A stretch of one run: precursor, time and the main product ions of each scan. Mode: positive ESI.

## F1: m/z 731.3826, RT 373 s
194.981[0.010]
195.064[0.018]
196.068[0.012]
207.080[0.008]
211.059[0.022]
212.068[0.008]
463.221[0.010]
464.236[0.012]
519.258[0.009]
520.298[0.055]
521.308[0.023]
537.299[0.011]
659.318[0.010]
675.313[0.025]
676.329[0.012]
714.380[0.068]
715.386[0.034]
716.382[0.008]
731.383[1.000]

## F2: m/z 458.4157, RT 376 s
339.315[1.000]
340.317[0.338]
458.415[0.101]

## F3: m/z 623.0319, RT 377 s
125.963[0.045]
247.916[0.033]
269.923[0.048]
274.918[0.034]
287.935[0.050]
289.929[0.079]
290.913[0.047]
291.926[0.055]
311.933[0.035]
329.947[0.039]
331.942[0.131]
333.938[0.048]
351.950[0.095]
353.946[0.056]
373.956[0.046]
391.966[0.046]
393.964[0.258]
395.957[0.037]
413.970[0.154]
415.965[0.142]
455.982[0.201]
457.978[0.068]
475.989[0.242]
477.984[0.392]
540.003[1.000]
541.006[0.091]
558.015[0.362]
559.020[0.034]
623.031[0.754]

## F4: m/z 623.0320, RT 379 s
125.963[0.039]
269.922[0.047]
274.918[0.037]
287.934[0.043]
289.929[0.074]
290.913[0.049]
291.926[0.038]
329.947[0.039]
331.943[0.142]
333.938[0.052]
349.955[0.035]
351.951[0.103]
353.945[0.051]
373.955[0.036]
391.967[0.040]
393.964[0.262]
395.958[0.047]
413.970[0.171]
415.966[0.144]
455.982[0.214]
457.978[0.068]
475.989[0.218]
477.984[0.369]
540.003[1.000]
541.006[0.077]
558.015[0.337]
623.032[0.792]

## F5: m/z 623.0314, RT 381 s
269.922[0.037]
287.934[0.043]
289.931[0.070]
290.913[0.046]
291.927[0.038]
329.948[0.045]
331.944[0.119]
333.939[0.056]
351.950[0.084]
352.936[0.038]
353.946[0.052]
373.957[0.041]
393.963[0.248]
395.958[0.041]
413.969[0.158]
415.966[0.123]
455.983[0.231]
457.978[0.066]
475.989[0.217]
477.985[0.392]
478.981[0.038]
540.004[1.000]
541.006[0.088]
558.015[0.321]
623.032[0.751]

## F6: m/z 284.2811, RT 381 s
88.043[0.160]
95.053[0.045]
102.058[0.075]
116.079[0.043]
172.144[0.040]
284.281[1.000]

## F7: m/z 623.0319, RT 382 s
269.922[0.039]
274.918[0.036]
289.931[0.067]
290.914[0.035]
291.925[0.035]
329.949[0.041]
331.944[0.118]
333.938[0.037]
351.951[0.091]
353.946[0.039]
373.956[0.041]
393.963[0.250]
413.969[0.142]
415.966[0.124]
455.984[0.206]
457.977[0.055]
475.990[0.213]
477.985[0.380]
478.983[0.043]
540.004[1.000]
541.007[0.082]
558.015[0.328]
623.032[0.782]

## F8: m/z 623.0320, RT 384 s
125.964[0.040]
269.923[0.051]
274.917[0.036]
287.934[0.039]
289.930[0.067]
290.915[0.060]
291.926[0.040]
311.936[0.035]
329.946[0.044]
331.943[0.150]
333.937[0.046]
351.951[0.092]
353.946[0.050]
371.958[0.034]
373.955[0.048]
393.963[0.262]
395.960[0.037]
413.971[0.160]
415.965[0.135]
455.983[0.205]
457.978[0.061]
475.990[0.227]
477.985[0.377]
478.985[0.037]
540.004[1.000]
541.006[0.076]
558.015[0.329]
623.032[0.786]

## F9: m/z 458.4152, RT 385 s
184.870[0.047]
311.134[0.048]
339.316[1.000]
340.317[0.232]
458.413[0.107]

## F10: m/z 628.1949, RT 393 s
73.013[0.046]
167.032[0.054]
168.034[0.032]
207.015[0.045]
223.046[0.534]
224.047[0.082]
225.026[0.294]
226.028[0.068]
227.005[0.036]
266.982[0.115]
281.039[0.149]
282.038[0.048]
283.252[0.034]
284.998[0.327]
285.997[0.061]
286.992[0.080]
299.049[0.422]
300.048[0.151]
301.048[0.052]
303.009[0.084]
341.008[0.038]
355.060[1.000]
356.060[0.339]
357.057[0.207]
359.020[0.202]
360.019[0.148]
361.020[0.061]
371.095[0.064]
373.087[0.053]
429.080[0.068]
430.088[0.037]
625.038[0.139]
625.292[0.035]
626.025[0.040]

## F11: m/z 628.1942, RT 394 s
73.012[0.147]
91.026[0.038]
149.019[0.061]
167.033[0.083]
223.046[0.603]
224.047[0.101]
225.026[0.412]
226.026[0.108]
227.020[0.047]
239.078[0.037]
266.985[0.115]
281.038[0.113]
282.036[0.057]
284.997[0.543]
285.995[0.108]
286.996[0.076]
297.068[0.071]
298.070[0.039]
299.049[0.609]
300.051[0.182]
301.049[0.089]
303.008[0.042]
341.008[0.083]
355.060[1.000]
356.060[0.390]
357.057[0.203]
358.059[0.057]
359.019[0.230]
360.024[0.087]
361.017[0.057]
371.092[0.178]
372.092[0.063]
373.073[0.071]
429.082[0.084]
430.082[0.053]
625.040[0.106]

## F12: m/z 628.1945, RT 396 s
73.011[0.052]
91.024[0.044]
149.020[0.087]
167.032[0.095]
207.012[0.074]
223.045[0.422]
224.047[0.154]
225.026[0.259]
226.026[0.049]
266.984[0.111]
267.982[0.042]
281.039[0.185]
284.996[0.365]
285.997[0.074]
286.994[0.069]
297.071[0.035]
299.049[0.493]
300.049[0.186]
301.047[0.079]
303.007[0.038]
341.006[0.076]
355.059[1.000]
356.061[0.378]
357.058[0.179]
358.055[0.048]
359.019[0.223]
360.020[0.101]
361.021[0.064]
371.093[0.127]
372.092[0.066]
373.078[0.054]
429.083[0.054]
431.082[0.031]
625.037[0.049]

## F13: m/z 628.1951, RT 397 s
73.012[0.159]
91.024[0.059]
149.021[0.083]
167.032[0.210]
223.045[0.669]
224.050[0.143]
225.026[0.531]
226.026[0.123]
227.008[0.070]
266.986[0.152]
268.963[0.083]
281.036[0.133]
282.042[0.085]
284.998[0.575]
285.994[0.178]
286.994[0.091]
299.049[0.716]
300.048[0.234]
301.049[0.137]
303.007[0.089]
303.040[0.058]
341.004[0.098]
342.986[0.052]
355.060[1.000]
356.062[0.478]
357.056[0.202]
358.055[0.055]
359.019[0.402]
360.018[0.203]
371.091[0.211]
372.093[0.059]
373.071[0.090]
429.081[0.105]
624.033[0.054]
625.032[0.242]
625.303[0.119]

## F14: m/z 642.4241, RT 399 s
80.915[0.046]
133.058[0.042]
177.093[0.045]
283.249[0.077]
642.423[1.000]

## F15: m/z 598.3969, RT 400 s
133.058[0.067]
144.051[0.020]
188.083[0.020]
299.239[0.029]
310.321[0.025]
311.302[0.031]
396.367[0.019]
421.227[0.032]
596.385[0.020]
598.394[1.000]

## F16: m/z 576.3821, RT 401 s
89.028[0.022]
115.045[0.019]
133.059[0.033]
144.050[0.033]
166.066[0.023]
177.091[0.034]
188.080[0.016]
574.437[0.017]
576.383[1.000]

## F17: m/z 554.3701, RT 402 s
177.089[0.051]
183.125[0.033]
211.125[0.026]
221.124[0.018]
223.048[0.020]
229.135[0.029]
298.261[0.021]
371.091[0.017]
551.332[0.021]
551.501[0.029]
551.633[0.057]
552.283[0.018]
552.377[0.026]
552.769[0.018]
554.370[1.000]

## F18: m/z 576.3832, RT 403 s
166.064[0.030]
236.929[0.030]
576.383[1.000]

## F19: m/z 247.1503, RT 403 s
83.025[0.035]
98.029[0.053]
107.031[0.062]
120.052[0.104]
124.059[1.000]
125.064[0.030]
148.063[0.216]
154.050[0.057]
165.091[0.096]

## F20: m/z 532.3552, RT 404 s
184.865[0.047]
282.266[0.073]
305.123[0.053]
361.183[0.302]
362.182[0.102]
363.157[0.065]
377.177[0.064]
417.248[0.286]
418.253[0.070]
473.315[0.079]
495.294[0.316]
496.300[0.071]
529.406[0.065]
530.353[0.068]
532.356[1.000]

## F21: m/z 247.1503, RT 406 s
98.028[0.037]
107.029[0.074]
120.052[0.098]
124.059[1.000]
125.063[0.075]
148.061[0.198]
153.039[0.036]
154.048[0.113]
165.091[0.076]

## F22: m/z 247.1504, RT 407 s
107.030[0.062]
120.052[0.122]
124.059[1.000]
125.060[0.047]
148.062[0.271]
154.049[0.101]
165.092[0.146]

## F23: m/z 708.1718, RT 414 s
73.011[0.025]
75.009[0.026]
97.070[0.021]
149.019[0.034]
167.033[0.038]
194.981[0.031]
223.044[0.058]
224.048[0.036]
225.028[0.051]
226.043[0.031]
284.997[0.035]
286.004[0.028]
286.993[0.061]
299.050[0.027]
300.052[0.067]
301.048[0.061]
302.051[0.023]
342.005[0.029]
343.004[0.031]
355.059[0.096]
356.060[0.105]
357.057[0.107]
358.056[0.092]
359.019[0.060]
359.054[0.047]
360.024[0.038]
361.015[0.069]
362.020[0.066]
363.016[0.034]
373.087[0.039]
431.078[0.030]
432.084[0.055]
433.077[0.024]
551.333[0.024]
607.390[0.024]
708.171[1.000]

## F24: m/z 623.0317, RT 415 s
125.964[0.045]
269.922[0.046]
287.935[0.035]
289.931[0.082]
290.915[0.045]
291.925[0.044]
309.940[0.034]
311.936[0.040]
329.947[0.040]
331.943[0.116]
333.939[0.033]
351.951[0.091]
353.947[0.047]
373.956[0.046]
393.963[0.232]
395.960[0.050]
413.969[0.144]
415.966[0.151]
455.982[0.197]
457.977[0.064]
475.990[0.217]
477.985[0.359]
478.980[0.034]
540.004[1.000]
541.006[0.075]
558.015[0.323]
623.032[0.723]

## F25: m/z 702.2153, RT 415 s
73.011[0.039]
149.019[0.112]
167.033[0.123]
194.981[0.046]
223.046[0.333]
224.046[0.054]
225.026[0.209]
226.026[0.043]
266.984[0.099]
267.986[0.039]
268.963[0.040]
281.038[0.095]
282.038[0.047]
284.995[0.399]
285.998[0.107]
286.994[0.064]
297.071[0.080]
299.049[0.633]
300.050[0.162]
301.050[0.067]
303.012[0.065]
341.006[0.141]
342.009[0.052]
355.060[1.000]
356.061[0.384]
357.058[0.282]
359.021[0.484]
360.020[0.175]
361.017[0.132]
371.094[0.227]
372.092[0.065]
373.073[0.047]
429.082[0.208]
430.082[0.078]
431.082[0.052]
445.114[0.049]

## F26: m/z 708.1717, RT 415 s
73.012[0.046]
169.027[0.033]
223.046[0.051]
224.045[0.063]
225.026[0.051]
225.044[0.072]
226.038[0.054]
227.027[0.051]
284.042[0.030]
284.997[0.045]
286.008[0.042]
286.991[0.079]
299.051[0.088]
300.049[0.083]
301.047[0.215]
343.004[0.039]
355.063[0.143]
356.059[0.117]
357.060[0.159]
358.056[0.124]
359.025[0.038]
359.064[0.036]
360.013[0.043]
361.016[0.099]
362.020[0.076]
363.015[0.041]
371.091[0.034]
372.095[0.046]
430.085[0.047]
431.079[0.068]
432.081[0.063]
495.259[0.034]
551.321[0.064]
607.387[0.038]
608.391[0.038]
708.171[1.000]

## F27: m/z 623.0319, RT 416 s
125.964[0.042]
269.923[0.051]
287.935[0.050]
289.929[0.082]
290.914[0.057]
291.925[0.046]
309.940[0.036]
329.945[0.044]
331.943[0.143]
333.938[0.042]
351.949[0.089]
353.946[0.040]
373.957[0.046]
391.965[0.041]
393.962[0.229]
395.960[0.040]
413.971[0.150]
415.965[0.146]
455.982[0.190]
457.979[0.059]
475.990[0.221]
477.985[0.375]
478.983[0.041]
540.003[1.000]
541.007[0.099]
558.015[0.319]
623.032[0.839]

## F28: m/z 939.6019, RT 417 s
415.172[0.008]
471.232[0.012]
472.238[0.014]
473.238[0.014]
527.290[0.011]
528.305[0.015]
582.240[0.013]
584.359[0.008]
638.301[0.011]
639.316[0.007]
937.588[0.052]
939.603[1.000]

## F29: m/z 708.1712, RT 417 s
167.036[0.093]
223.052[0.099]
225.041[0.091]
286.004[0.098]
286.997[0.113]
299.050[0.076]
300.049[0.074]
301.044[0.071]
302.048[0.097]
311.280[0.062]
355.061[0.140]
356.061[0.159]
357.065[0.241]
358.057[0.122]
360.025[0.122]
361.019[0.097]
362.020[0.094]
373.091[0.086]
431.086[0.092]
477.390[0.063]
495.262[0.134]
523.469[0.064]
537.450[0.068]
537.486[0.074]
551.324[0.198]
552.337[0.065]
607.390[0.229]
663.455[0.067]
664.457[0.098]
708.170[1.000]

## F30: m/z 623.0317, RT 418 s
125.964[0.042]
269.923[0.048]
287.934[0.041]
289.930[0.064]
290.915[0.045]
291.925[0.043]
331.943[0.113]
333.937[0.040]
351.951[0.096]
352.936[0.036]
353.945[0.048]
373.956[0.039]
393.964[0.246]
395.957[0.039]
413.968[0.141]
415.966[0.123]
455.982[0.193]
457.978[0.060]
475.989[0.239]
477.985[0.349]
540.004[1.000]
541.006[0.098]
558.014[0.311]
623.031[0.832]

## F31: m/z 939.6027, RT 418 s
64.943[0.008]
415.174[0.008]
416.172[0.011]
472.234[0.009]
527.301[0.022]
528.298[0.019]
637.290[0.009]
639.440[0.007]
640.424[0.008]
661.403[0.008]
937.590[0.073]
939.601[1.000]

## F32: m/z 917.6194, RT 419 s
149.036[0.033]
163.087[0.041]
205.102[0.060]
219.155[0.103]
259.153[0.645]
260.154[0.071]
415.169[1.000]
416.171[0.266]
471.233[0.984]
472.235[0.306]
473.244[0.048]
527.297[1.000]
528.300[0.368]
529.304[0.076]
563.224[0.238]
564.227[0.058]
581.234[0.299]
582.240[0.093]
583.362[0.083]
584.363[0.040]
619.288[0.189]
620.300[0.077]
637.302[0.200]
638.307[0.113]
639.425[0.051]
640.431[0.036]
675.360[0.230]
676.354[0.091]
693.361[0.075]
694.365[0.034]
731.419[0.215]
732.421[0.085]
787.475[0.050]

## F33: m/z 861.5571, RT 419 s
107.018[0.052]
149.036[0.080]
163.091[0.094]
211.128[0.060]
219.155[0.084]
259.147[0.057]
267.105[0.051]
415.168[1.000]
416.164[0.168]
417.178[0.067]
471.230[0.631]
472.236[0.132]
527.297[0.479]
528.300[0.260]
529.301[0.076]
563.233[0.157]
565.521[0.117]
581.237[0.153]
582.236[0.075]
619.291[0.165]
637.305[0.060]
675.348[0.101]
676.351[0.053]
731.412[0.125]
858.190[0.116]
859.189[0.084]

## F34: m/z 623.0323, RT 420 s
125.964[0.043]
269.922[0.050]
287.935[0.040]
289.929[0.079]
290.915[0.043]
291.926[0.047]
292.911[0.035]
311.936[0.043]
329.947[0.040]
331.942[0.133]
333.939[0.043]
349.954[0.038]
351.949[0.104]
353.945[0.058]
373.956[0.049]
393.963[0.252]
395.959[0.040]
411.973[0.036]
413.970[0.163]
415.966[0.171]
455.982[0.211]
457.978[0.070]
475.988[0.258]
477.985[0.381]
478.984[0.045]
540.004[1.000]
541.006[0.102]
558.015[0.330]
623.032[0.848]

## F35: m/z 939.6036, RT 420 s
415.172[0.017]
416.171[0.015]
472.243[0.022]
527.303[0.018]
528.303[0.017]
638.306[0.016]
661.416[0.013]
937.590[0.134]
939.604[1.000]

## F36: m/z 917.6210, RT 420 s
149.035[0.040]
203.089[0.051]
219.157[0.069]
220.158[0.051]
259.153[0.585]
260.160[0.162]
267.100[0.048]
323.173[0.045]
415.168[0.891]
416.171[0.223]
417.181[0.066]
471.234[1.000]
472.237[0.237]
473.236[0.058]
527.296[0.994]
528.307[0.180]
529.304[0.092]
563.225[0.236]
564.229[0.096]
565.242[0.041]
581.233[0.231]
582.250[0.072]
583.243[0.057]
583.366[0.054]
619.288[0.209]
620.291[0.108]
637.300[0.123]
638.306[0.069]
639.418[0.065]
675.363[0.247]
676.356[0.110]
693.362[0.107]
694.357[0.040]
731.409[0.210]
732.419[0.066]
750.431[0.049]

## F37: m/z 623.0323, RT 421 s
269.923[0.042]
287.934[0.040]
289.929[0.068]
290.915[0.055]
291.926[0.038]
311.935[0.041]
329.946[0.038]
331.943[0.122]
351.949[0.076]
353.947[0.041]
373.955[0.051]
391.967[0.037]
393.963[0.218]
395.960[0.035]
413.970[0.140]
415.965[0.141]
455.982[0.193]
457.978[0.066]
475.990[0.236]
477.984[0.379]
478.980[0.039]
540.004[1.000]
541.007[0.099]
558.015[0.331]
623.031[0.786]

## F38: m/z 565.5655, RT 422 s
281.282[0.139]
282.265[1.000]
283.269[0.208]
284.273[0.040]
299.291[0.175]
300.295[0.051]
309.314[0.213]
310.298[0.826]
311.300[0.207]
312.307[0.032]
327.324[0.170]
328.331[0.039]
565.566[0.050]

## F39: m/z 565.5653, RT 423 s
281.282[0.212]
282.265[1.000]
283.268[0.222]
284.277[0.042]
299.293[0.196]
300.293[0.047]
309.315[0.175]
310.298[0.960]
311.303[0.262]
312.305[0.048]
327.327[0.150]
328.326[0.045]

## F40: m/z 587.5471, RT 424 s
310.294[0.029]
475.989[0.051]
494.007[0.032]
558.014[0.248]
559.013[0.035]
584.272[0.028]
585.434[0.134]
586.044[0.035]
587.549[1.000]

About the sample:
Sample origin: Staphylococcus sp.
Acquired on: impact HD
Study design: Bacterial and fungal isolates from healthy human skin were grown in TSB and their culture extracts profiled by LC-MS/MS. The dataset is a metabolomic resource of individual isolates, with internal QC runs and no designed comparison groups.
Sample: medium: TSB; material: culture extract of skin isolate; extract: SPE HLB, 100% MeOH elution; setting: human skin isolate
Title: Human Skin Microbiome Isolates
